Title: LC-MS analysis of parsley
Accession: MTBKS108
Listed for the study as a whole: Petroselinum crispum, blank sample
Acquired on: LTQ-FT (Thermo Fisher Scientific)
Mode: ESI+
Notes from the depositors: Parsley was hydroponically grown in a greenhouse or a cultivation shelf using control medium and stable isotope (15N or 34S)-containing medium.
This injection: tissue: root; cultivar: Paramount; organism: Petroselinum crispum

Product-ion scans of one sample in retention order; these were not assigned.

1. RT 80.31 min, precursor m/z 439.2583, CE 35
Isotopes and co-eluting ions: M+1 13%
- major (20-100%): 407.357
- minor (0-20%): 389.397, 393.441, 406.426, 420.345, 421.302

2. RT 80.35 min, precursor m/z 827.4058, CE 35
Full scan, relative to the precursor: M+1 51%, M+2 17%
- major (20-100%): 791.413, 795.648, 808.395, 809.385
- minor (0-20%): 277.073, 311.231, 387.941, 403.309, 464.869, 513.507, 519.444, 643.093, 643.809, 661.422, 679.281, 696.592, 697.547, 751.533

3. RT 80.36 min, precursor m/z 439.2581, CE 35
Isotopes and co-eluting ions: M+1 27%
- major (20-100%): 407.355
- minor (0-20%): 389.383, 393.357, 406.342, 420.459, 421.425

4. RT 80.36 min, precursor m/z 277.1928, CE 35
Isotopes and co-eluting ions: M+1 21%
- major (20-100%): 179.073, 191.075, 192.099, 231.168, 249.212, 259.199
- minor (0-20%): 135.092, 147.008, 149.062, 151.138, 161.141, 165.167, 177.083, 193.185, 205.206, 207.201, 221.179, 235.214

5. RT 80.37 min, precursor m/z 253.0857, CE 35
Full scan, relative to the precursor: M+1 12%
- major (20-100%): 151.111, 217.043, 235.162, 238.042
- minor (0-20%): 123.014, 128.911, 141.058, 161.175, 175.014, 176.873, 179.051, 183.046, 195.080, 197.125, 207.172, 209.162, 211.236, 225.253

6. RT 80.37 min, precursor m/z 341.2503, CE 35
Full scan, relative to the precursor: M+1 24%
- major (20-100%): 325.313
- minor (0-20%): 324.307

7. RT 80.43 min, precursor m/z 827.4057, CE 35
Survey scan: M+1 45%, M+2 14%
- major (20-100%): 808.469, 809.516
- minor (0-20%): 277.125, 411.289, 498.482, 513.853, 515.472, 533.470, 569.482, 591.305, 622.701, 643.646, 655.152, 661.431, 751.513, 752.770, 791.389, 795.581

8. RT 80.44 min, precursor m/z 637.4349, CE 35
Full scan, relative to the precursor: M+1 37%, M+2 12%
- major (20-100%): 587.453, 604.462, 619.440
- minor (0-20%): 411.431, 605.490, 618.625

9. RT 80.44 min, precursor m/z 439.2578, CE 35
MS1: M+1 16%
- major (20-100%): 407.359
- minor (0-20%): 211.157, 241.164, 389.384, 393.436, 402.351, 403.316, 420.343, 421.310

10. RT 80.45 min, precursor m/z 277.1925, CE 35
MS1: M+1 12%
- major (20-100%): 179.087, 191.097, 192.088, 249.261, 259.223
- minor (0-20%): 123.103, 147.080, 150.885, 165.100, 166.108, 177.151, 193.149, 205.125, 221.247, 231.221, 233.242, 235.179

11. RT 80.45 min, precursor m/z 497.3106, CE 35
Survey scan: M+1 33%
- major (20-100%): 261.318, 335.383, 443.391, 461.445, 479.340
- minor (0-20%): 159.067, 243.266, 277.308, 317.354, 327.302, 341.408, 351.349, 363.372, 369.360, 387.369, 405.384, 469.327, 478.549

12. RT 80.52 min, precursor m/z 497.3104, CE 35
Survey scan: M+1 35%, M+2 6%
- major (20-100%): 335.382, 443.410, 461.444, 479.356
- minor (0-20%): 185.197, 199.104, 225.203, 237.267, 253.267, 261.187, 303.325, 317.350, 327.337, 333.331, 351.271, 369.331, 405.419, 469.321

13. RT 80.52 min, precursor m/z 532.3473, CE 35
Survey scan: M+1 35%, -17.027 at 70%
- major (20-100%): 353.308, 497.362, 514.375, 515.043
- minor (0-20%): 206.887, 243.207, 335.207, 427.103, 431.343, 435.536, 443.811, 468.245, 488.114, 490.369, 501.477, 509.056, 513.482, 523.042

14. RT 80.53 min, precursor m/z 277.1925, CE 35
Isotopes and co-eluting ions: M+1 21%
- major (20-100%): 179.009, 191.041, 192.080, 259.241
- minor (0-20%): 146.975, 149.048, 150.993, 161.111, 165.064, 177.083, 193.158, 205.253, 221.191, 231.281, 233.141, 235.136, 249.144

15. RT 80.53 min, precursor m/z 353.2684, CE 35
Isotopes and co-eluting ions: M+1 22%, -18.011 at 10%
- major (20-100%): 243.240, 261.199, 335.281
- minor (0-20%): 161.080, 163.176, 173.087, 177.173, 187.183, 263.307, 279.270, 317.322

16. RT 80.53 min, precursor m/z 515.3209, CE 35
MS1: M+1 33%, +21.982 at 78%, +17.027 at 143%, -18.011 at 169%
- major (20-100%): 497.394
- minor (0-20%): 237.081, 277.197, 311.230, 327.044, 352.798, 369.240, 395.777, 397.696, 399.359, 405.402, 409.093, 427.322, 439.453, 471.432, 477.339, 479.413, 483.354

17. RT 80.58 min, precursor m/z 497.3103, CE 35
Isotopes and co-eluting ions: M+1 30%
- major (20-100%): 335.292, 443.485, 461.333, 479.438
- minor (0-20%): 159.138, 173.131, 241.248, 243.140, 261.310, 303.294, 317.352, 327.308, 333.391, 351.340, 377.219, 387.392, 405.354, 469.374

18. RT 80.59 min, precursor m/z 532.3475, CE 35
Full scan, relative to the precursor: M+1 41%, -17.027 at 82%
- major (20-100%): 353.251, 496.811, 497.466, 514.533
- minor (0-20%): 243.223, 261.243, 323.372, 335.265, 342.227, 404.154, 441.269, 451.212, 457.982, 471.109, 487.332, 488.486, 513.242, 515.160

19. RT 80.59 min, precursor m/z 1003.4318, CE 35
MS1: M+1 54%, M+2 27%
- major (20-100%): 855.598, 967.581, 984.507, 985.568
- minor (0-20%): 405.331, 475.399, 493.324, 545.418, 563.385, 649.184, 692.356, 693.294, 710.526, 711.416, 837.543, 854.477, 941.578, 966.449

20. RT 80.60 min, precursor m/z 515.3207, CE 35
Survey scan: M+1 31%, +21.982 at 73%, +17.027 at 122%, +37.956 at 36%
- major (20-100%): 479.532, 496.867, 497.468
- minor (0-20%): 247.164, 296.959, 323.914, 325.197, 353.227, 402.706, 405.308, 419.479, 423.307, 443.361, 455.418, 469.543, 473.906, 492.393, 506.341

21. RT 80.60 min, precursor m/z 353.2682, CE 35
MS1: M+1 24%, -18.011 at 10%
- major (20-100%): 243.227, 261.252, 335.315
- minor (0-20%): 135.171, 149.160, 163.113, 177.115, 187.147, 263.222, 279.227

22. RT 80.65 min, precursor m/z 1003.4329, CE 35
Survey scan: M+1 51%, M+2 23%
- major (20-100%): 563.380, 855.586, 984.571, 985.630
- minor (0-20%): 405.320, 475.314, 493.276, 545.442, 562.403, 693.584, 710.495, 711.410, 819.491, 837.604, 854.674, 941.655, 966.467, 967.466

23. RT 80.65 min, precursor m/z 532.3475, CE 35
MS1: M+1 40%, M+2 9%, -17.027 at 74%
- major (20-100%): 353.394, 497.298, 514.199, 515.148
- minor (0-20%): 261.194, 335.358, 352.755, 376.937, 420.087, 468.893, 485.708, 523.483

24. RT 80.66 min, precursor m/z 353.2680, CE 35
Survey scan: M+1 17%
- major (20-100%): 243.175, 261.218, 335.278
- minor (0-20%): 161.168, 163.174, 173.171, 177.095, 187.156, 263.203, 279.223, 317.339

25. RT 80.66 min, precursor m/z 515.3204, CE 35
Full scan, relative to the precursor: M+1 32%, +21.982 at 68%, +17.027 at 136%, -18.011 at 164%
- major (20-100%): 353.345, 461.401, 497.338
- minor (0-20%): 209.156, 271.008, 279.012, 289.179, 317.102, 325.166, 339.188, 413.451, 441.432, 445.389, 457.711, 469.026, 479.169, 483.235, 484.931

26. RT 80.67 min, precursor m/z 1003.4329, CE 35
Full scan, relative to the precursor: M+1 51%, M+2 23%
- major (20-100%): 855.441, 985.511
- minor (0-20%): 317.311, 405.332, 475.322, 493.479, 545.322, 563.371, 581.318, 693.418, 711.336, 819.561, 837.493, 856.545, 873.296, 941.616, 967.583, 986.551

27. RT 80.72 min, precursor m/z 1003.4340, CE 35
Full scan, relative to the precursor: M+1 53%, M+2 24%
- major (20-100%): 855.577, 967.658, 984.637, 985.534
- minor (0-20%): 405.292, 475.309, 493.196, 545.377, 563.368, 693.400, 710.917, 711.547, 819.533, 837.566, 854.441, 873.284, 941.661, 966.723

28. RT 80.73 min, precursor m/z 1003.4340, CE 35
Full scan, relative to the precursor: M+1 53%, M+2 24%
- major (20-100%): 563.351, 711.383, 855.443, 985.470
- minor (0-20%): 405.288, 475.277, 493.445, 545.309, 580.970, 693.320, 819.479, 837.553, 856.562, 873.272, 923.621, 941.536, 967.503, 986.582

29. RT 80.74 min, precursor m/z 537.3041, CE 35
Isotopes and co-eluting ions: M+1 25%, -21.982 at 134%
- major (20-100%): 203.129, 259.082, 375.416, 501.140, 518.567, 519.347
- minor (0-20%): 279.154, 301.286, 327.228, 430.464, 434.000, 445.834, 449.698, 473.406, 477.352, 493.510, 505.555, 528.758

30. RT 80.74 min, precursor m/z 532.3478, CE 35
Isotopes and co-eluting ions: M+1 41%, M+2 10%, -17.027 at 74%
- major (20-100%): 275.176, 353.281, 354.291, 471.280, 476.774, 497.270, 498.436, 515.152, 516.057
- minor (0-20%): 335.830, 336.711, 360.796, 393.311, 403.392, 459.264, 487.112, 490.142, 513.918

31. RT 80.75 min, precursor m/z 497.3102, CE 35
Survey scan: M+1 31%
- major (20-100%): 335.251, 336.319, 479.470, 480.463
- minor (0-20%): 187.152, 201.174, 237.164, 238.202, 261.286, 262.309, 351.257, 352.251, 369.271, 370.301, 443.415, 444.362, 461.386, 462.376

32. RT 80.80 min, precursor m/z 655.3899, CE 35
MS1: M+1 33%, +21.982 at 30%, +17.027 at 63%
- major (20-100%): 595.069, 622.662, 623.459, 636.679, 637.632
- minor (0-20%): 293.333, 307.236, 402.296, 411.364, 412.416, 439.251, 444.461, 448.950, 581.346, 582.317, 604.624, 609.335, 619.585

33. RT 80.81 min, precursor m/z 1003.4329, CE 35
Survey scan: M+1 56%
- major (20-100%): 855.555, 985.501
- minor (0-20%): 317.314, 405.402, 475.386, 493.342, 545.400, 563.361, 581.374, 693.357, 711.348, 819.473, 837.476, 838.386, 873.334, 941.502, 967.470, 986.522

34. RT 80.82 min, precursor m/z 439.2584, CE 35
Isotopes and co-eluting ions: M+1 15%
- major (20-100%): 407.280
- minor (0-20%): 211.041, 309.348, 347.380, 389.378, 393.378, 420.413, 421.386

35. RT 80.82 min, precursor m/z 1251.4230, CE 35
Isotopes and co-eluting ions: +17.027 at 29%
- major (20-100%): 818.811, 876.494, 1012.252, 1044.622, 1131.000, 1162.255, 1214.907, 1218.207, 1221.949, 1232.863, 1242.071
- minor (0-20%): 988.686, 1207.606

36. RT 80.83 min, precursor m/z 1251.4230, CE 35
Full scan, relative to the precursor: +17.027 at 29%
- major (20-100%): 435.243, 593.120, 717.267, 720.723, 829.390, 1085.354, 1103.973, 1120.311, 1201.851, 1215.702, 1234.819
- minor (0-20%): 874.485

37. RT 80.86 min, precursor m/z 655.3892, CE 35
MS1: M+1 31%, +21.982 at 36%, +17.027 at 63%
- major (20-100%): 636.673, 637.573
- minor (0-20%): 250.990, 337.310, 467.342, 497.091, 525.204, 591.709, 595.443, 596.627, 598.083, 608.621, 609.505, 611.548, 621.936, 622.750, 623.628, 645.675

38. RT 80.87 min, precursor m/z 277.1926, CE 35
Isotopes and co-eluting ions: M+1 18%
- major (20-100%): 179.157, 191.090, 192.048, 249.201, 259.184
- minor (0-20%): 137.018, 147.011, 150.995, 161.144, 165.073, 177.033, 193.057, 205.163, 221.283, 231.270, 233.270, 235.176

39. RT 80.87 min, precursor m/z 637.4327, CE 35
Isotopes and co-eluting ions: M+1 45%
- major (20-100%): 587.550, 619.414
- minor (0-20%): 411.426, 586.778, 604.675, 605.592

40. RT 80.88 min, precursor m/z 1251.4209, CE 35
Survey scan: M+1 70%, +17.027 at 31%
- major (20-100%): 678.660, 1135.233, 1165.272, 1203.448, 1205.729, 1217.168, 1232.833
- minor (0-20%): 1023.108, 1112.505, 1188.732, 1230.959

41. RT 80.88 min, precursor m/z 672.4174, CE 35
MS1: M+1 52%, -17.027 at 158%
- major (20-100%): 586.435, 628.267, 639.425, 653.287, 654.341, 655.383
- minor (0-20%): 331.100, 335.770, 343.181, 387.304, 399.288, 437.231, 461.688, 506.102, 510.686, 515.457, 596.591, 635.750

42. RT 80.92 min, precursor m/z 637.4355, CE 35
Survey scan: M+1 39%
- major (20-100%): 587.567, 618.872, 619.536
- minor (0-20%): 411.314, 586.952, 604.571, 605.492

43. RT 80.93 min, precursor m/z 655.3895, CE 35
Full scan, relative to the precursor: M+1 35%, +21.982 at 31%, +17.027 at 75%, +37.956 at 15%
- major (20-100%): 411.356, 622.599, 636.581, 637.455
- minor (0-20%): 401.432, 429.197, 435.318, 443.392, 450.451, 499.383, 590.549, 594.569, 604.805, 609.241, 619.437, 623.461, 638.398, 639.674

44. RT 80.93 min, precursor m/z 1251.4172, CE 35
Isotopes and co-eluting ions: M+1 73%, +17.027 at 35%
- major (20-100%): 688.444, 821.360, 977.500, 1046.172, 1113.362, 1120.729, 1177.211, 1178.955, 1190.504, 1219.725, 1233.440

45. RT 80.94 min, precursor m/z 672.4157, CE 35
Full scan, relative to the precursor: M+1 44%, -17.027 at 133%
- major (20-100%): 266.202, 395.297, 484.404, 492.590, 502.562, 515.371, 554.497, 623.415, 625.721, 641.453, 653.605, 654.635, 655.435, 656.511
- minor (0-20%): 411.681, 600.565, 621.639, 637.368

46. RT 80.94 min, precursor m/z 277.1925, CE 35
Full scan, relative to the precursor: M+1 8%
- major (20-100%): 179.102, 191.088, 192.067, 193.124, 249.122, 259.259
- minor (0-20%): 123.101, 147.074, 151.082, 161.101, 165.039, 177.097, 205.126, 221.118, 231.176, 233.201, 235.157

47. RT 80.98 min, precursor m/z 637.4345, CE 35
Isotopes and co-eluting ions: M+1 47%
- major (20-100%): 587.521, 619.512
- minor (0-20%): 411.479, 586.768, 605.381, 618.583

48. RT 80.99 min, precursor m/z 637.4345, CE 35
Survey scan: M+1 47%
- major (20-100%): 587.500, 619.513, 620.478
- minor (0-20%): 411.316, 588.589, 605.394

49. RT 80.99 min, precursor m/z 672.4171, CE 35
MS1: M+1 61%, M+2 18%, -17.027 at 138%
- major (20-100%): 439.369, 484.368, 523.376, 591.919, 597.772, 609.040, 617.817, 627.526, 628.567, 629.573, 653.665, 654.638, 655.369, 663.126
- minor (0-20%): 398.380, 461.301, 539.380, 575.809

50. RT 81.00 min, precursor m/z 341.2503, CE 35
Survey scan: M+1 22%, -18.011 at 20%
- major (20-100%): 323.291
- minor (0-20%): 121.088, 135.114, 247.222

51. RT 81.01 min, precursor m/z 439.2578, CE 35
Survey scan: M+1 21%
- major (20-100%): 407.254
- minor (0-20%): 211.066, 309.350, 347.397, 389.339, 393.355, 420.333, 421.337

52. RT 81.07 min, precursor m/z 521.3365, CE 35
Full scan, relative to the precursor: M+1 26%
- major (20-100%): 185.016, 503.464
- minor (0-20%): 502.715

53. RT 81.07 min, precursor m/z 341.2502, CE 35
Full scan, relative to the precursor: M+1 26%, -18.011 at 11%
- major (20-100%): 323.300
- minor (0-20%): 135.081, 247.240

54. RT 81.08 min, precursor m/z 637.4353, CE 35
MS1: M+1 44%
- major (20-100%): 619.491, 620.534
- minor (0-20%): 411.286, 427.336, 587.483, 588.472, 605.431, 606.501

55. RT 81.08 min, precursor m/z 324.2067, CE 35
- major (20-100%): 268.163
- minor (0-20%): 212.153

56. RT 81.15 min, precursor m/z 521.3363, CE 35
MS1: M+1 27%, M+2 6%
- major (20-100%): 185.059, 503.437
- minor (0-20%): 184.031

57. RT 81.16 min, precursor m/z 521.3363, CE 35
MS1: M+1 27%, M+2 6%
- major (20-100%): 185.033, 503.478, 504.467
- minor (0-20%): 186.049

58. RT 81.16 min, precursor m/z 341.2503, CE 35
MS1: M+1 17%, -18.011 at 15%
- major (20-100%): 323.297
- minor (0-20%): 121.098, 135.103, 247.247, 305.207

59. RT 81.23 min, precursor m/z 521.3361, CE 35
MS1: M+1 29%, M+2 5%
- major (20-100%): 185.027, 503.414
- minor (0-20%): 184.005

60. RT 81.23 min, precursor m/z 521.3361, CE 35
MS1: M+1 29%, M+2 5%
- major (20-100%): 185.011, 503.430, 504.442
- minor (0-20%): 186.098

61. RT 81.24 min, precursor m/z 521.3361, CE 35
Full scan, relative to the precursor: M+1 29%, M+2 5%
- major (20-100%): 185.045, 186.028, 504.449, 505.427
- minor (0-20%): 187.097

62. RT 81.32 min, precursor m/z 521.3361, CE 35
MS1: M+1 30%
- major (20-100%): 185.034, 503.466, 504.484
- minor (0-20%): 186.034

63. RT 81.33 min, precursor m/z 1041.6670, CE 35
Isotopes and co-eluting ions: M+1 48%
- major (20-100%): 503.560, 521.352
- minor (0-20%): 535.391, 705.410

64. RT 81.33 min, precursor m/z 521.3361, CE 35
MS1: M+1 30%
- major (20-100%): 185.048, 186.033, 504.466, 505.491
- minor (0-20%): 187.096

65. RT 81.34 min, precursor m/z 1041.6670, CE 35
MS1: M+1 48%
- major (20-100%): 503.473, 521.381
- minor (0-20%): 504.434, 522.367, 535.435, 705.387

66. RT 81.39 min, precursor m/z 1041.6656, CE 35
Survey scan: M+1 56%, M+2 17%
- major (20-100%): 503.495, 521.320
- minor (0-20%): 502.700, 535.537, 705.389

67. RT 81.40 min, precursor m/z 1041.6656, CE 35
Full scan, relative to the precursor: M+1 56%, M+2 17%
- major (20-100%): 503.454, 521.336
- minor (0-20%): 504.598, 522.495, 535.338, 705.443

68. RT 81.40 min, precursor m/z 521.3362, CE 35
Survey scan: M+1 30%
- major (20-100%): 185.074, 186.014, 504.449, 505.528
- minor (0-20%): 187.009

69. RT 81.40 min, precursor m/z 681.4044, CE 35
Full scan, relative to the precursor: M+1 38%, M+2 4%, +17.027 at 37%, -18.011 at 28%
- major (20-100%): 619.537, 662.934
- minor (0-20%): 286.342, 449.499, 467.491, 526.348, 549.194, 551.577, 575.544, 579.583, 597.680, 600.505, 607.446, 643.629, 649.715, 659.081, 663.662, 668.861

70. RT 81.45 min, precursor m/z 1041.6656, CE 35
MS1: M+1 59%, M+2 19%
- major (20-100%): 503.483, 521.303
- minor (0-20%): 535.500, 705.298, 981.617

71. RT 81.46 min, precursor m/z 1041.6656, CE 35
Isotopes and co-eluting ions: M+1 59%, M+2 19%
- major (20-100%): 503.476, 521.359
- minor (0-20%): 504.487, 522.431, 535.375, 705.453

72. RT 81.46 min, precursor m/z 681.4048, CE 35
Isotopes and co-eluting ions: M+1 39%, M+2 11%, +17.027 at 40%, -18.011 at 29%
- major (20-100%): 619.471, 663.399
- minor (0-20%): 256.155, 301.299, 385.326, 449.431, 462.306, 483.315, 540.604, 549.830, 594.309, 605.520, 606.995, 608.012, 620.571, 631.752, 637.524, 649.758

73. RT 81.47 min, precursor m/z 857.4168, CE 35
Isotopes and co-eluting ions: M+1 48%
- major (20-100%): 547.519, 695.560, 709.552, 727.431, 781.547, 838.567, 839.621
- minor (0-20%): 677.639, 694.916, 726.794

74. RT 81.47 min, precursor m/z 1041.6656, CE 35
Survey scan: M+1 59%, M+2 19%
- major (20-100%): 503.410, 504.409, 521.354, 522.372
- minor (0-20%): 505.484, 523.486, 535.403, 536.380, 705.738, 706.520
